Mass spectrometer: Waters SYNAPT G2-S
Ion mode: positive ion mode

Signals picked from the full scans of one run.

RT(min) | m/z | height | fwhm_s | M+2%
6.89 | 185.928 | 2.2e2 | 120 | -
6.89 | 142.966 | 1.8e2 | 31 | -
6.94 | 217.893 | 4.2e2 | 112 | -
6.94 | 133.086 | 3.9e2 | 33 | -
6.94 | 199.096 | 3.8e2 | 43 | -
6.94 | 200.925 | 2.8e2 | 112 | -
7.02 | 301.846 | 5.0e2 | 20 | -
7.02 | 141.072 | 4.2e2 | 135 | -
7.02 | 538.283 | 4.1e2 | 33 | -
7.02 | 496.338 | 2.7e2 | 15 | -
7.02 | 227.089 | 2.6e2 | 68 | -
7.02 | 332.949 | 2.3e2 | 68 | -
7.02 | 477.780 | 2.0e2 | 40 | -
7.02 | 301.030 | 1.5e2 | 28 | -
7.08 | 462.289 | 9.1e2 | 23 | -
7.08 | 348.074 | 4.7e2 | 68 | -
7.08 | 347.855 | 2.8e2 | 25 | -
7.08 | 222.961 | 2.2e2 | 31 | -
7.14 | 339.832 | 6.1e2 | 15 | -
7.14 | 399.801 | 5.5e2 | 72 | -
7.14 | 192.939 | 4.1e2 | 28 | -
7.14 | 778.131 | 3.1e2 | 15 | -
7.14 | 104.009 | 2.3e2 | 20 | -
7.14 | 215.890 | 2.2e2 | 51 | -
7.22 | 247.890 | 4.2e2 | 44 | -
7.22 | 211.095 | 2.6e2 | 28 | -
7.27 | 305.868 | 3.1e2 | 33 | -
7.27 | 234.901 | 2.9e2 | 97 | -
7.27 | 170.096 | 2.6e2 | 44 | -
7.27 | 297.873 | 2.5e2 | 61 | -
7.27 | 441.298 | 2.5e2 | 33 | -
7.27 | 387.837 | 2.5e2 | 28 | -
7.27 | 103.957 | 2.3e2 | 48 | -
7.35 | 367.831 | 7.7e2 | 28 | -
7.35 | 314.847 | 4.8e2 | 31 | -
7.35 | 281.099 | 4.1e2 | 72 | -
7.35 | 345.853 | 3.5e2 | 36 | -
7.35 | 347.818 | 3.4e2 | 96 | -
7.35 | 170.928 | 3.0e2 | 99 | -
7.35 | 297.839 | 3.0e2 | 31 | -
7.35 | 117.960 | 2.9e2 | 76 | -
7.35 | 270.907 | 2.8e2 | 31 | -
7.35 | 198.938 | 2.7e2 | 23 | -
7.41 | 434.781 | 5.7e2 | 40 | -
7.41 | 301.844 | 4.3e2 | 23 | -
7.41 | 258.890 | 3.1e2 | 23 | -
7.41 | 365.102 | 2.8e2 | 56 | -
7.41 | 325.833 | 2.7e2 | 59 | -
7.49 | 309.866 | 4.6e2 | 84 | -
7.49 | 165.923 | 2.9e2 | 53 | -
7.49 | 370.838 | 2.5e2 | 44 | -
7.49 | 418.880 | 2.4e2 | 43 | -
7.49 | 224.132 | 2.2e2 | 33 | -
7.55 | 489.289 | 1.5e3 | 25 | -
7.55 | 230.890 | 9.8e2 | 112 | -
7.55 | 259.152 | 4.7e2 | 31 | -
7.55 | 348.888 | 4.2e2 | 136 | -
7.55 | 181.988 | 2.5e2 | 36 | -
7.60 | 327.989 | 3.3e2 | 92 | -
7.60 | 137.966 | 3.1e2 | 143 | -
7.60 | 283.151 | 2.8e2 | 51 | -
7.60 | 235.170 | 2.4e2 | 25 | -
7.60 | 439.791 | 2.3e2 | 56 | -
7.68 | 660.911 | 1.6e3 | 20 | -
7.68 | 679.059 | 1.3e3 | 25 | -
7.68 | 678.919 | 8.5e2 | 20 | -
7.68 | 792.239 | 7.7e2 | 25 | -
7.68 | 269.914 | 5.4e2 | 33 | -
7.68 | 209.942 | 3.5e2 | 48 | -
7.68 | 291.860 | 3.3e2 | 44 | -
7.68 | 102.955 | 2.4e2 | 165 | -
7.68 | 217.956 | 2.4e2 | 33 | -
7.68 | 157.897 | 2.2e2 | 56 | -
7.74 | 770.727 | 1.3e3 | 33 | -
7.74 | 679.069 | 8.9e2 | 25 | -
7.74 | 770.556 | 8.2e2 | 25 | -
7.74 | 660.626 | 7.8e2 | 43 | -
7.74 | 679.345 | 7.2e2 | 20 | -
7.74 | 661.193 | 5.6e2 | 13 | -
7.74 | 828.078 | 4.7e2 | 23 | -
7.74 | 314.878 | 4.2e2 | 152 | -
7.74 | 771.234 | 3.5e2 | 16 | -
7.74 | 174.939 | 2.5e2 | 28 | -
7.74 | 386.839 | 2.5e2 | 40 | -
7.74 | 424.894 | 2.5e2 | 25 | -
7.74 | 340.840 | 2.4e2 | 31 | -
7.82 | 102.014 | 9.4e2 | 375 | -
7.82 | 181.933 | 8.7e2 | 168 | -
7.82 | 679.210 | 6.7e2 | 33 | -
7.82 | 310.870 | 3.2e2 | 64 | -
7.82 | 192.940 | 3.1e2 | 56 | -
7.82 | 260.889 | 2.5e2 | 20 | -
7.88 | 348.069 | 7.2e2 | 135 | -
7.88 | 217.860 | 4.7e2 | 221 | -
7.88 | 213.889 | 4.5e2 | 36 | -
7.88 | 224.128 | 3.9e2 | 148 | -
7.88 | 252.024 | 3.0e2 | 68 | -
7.88 | 336.863 | 3.0e2 | 72 | -
7.88 | 198.941 | 3.0e2 | 28 | -
7.88 | 255.879 | 2.6e2 | 68 | -
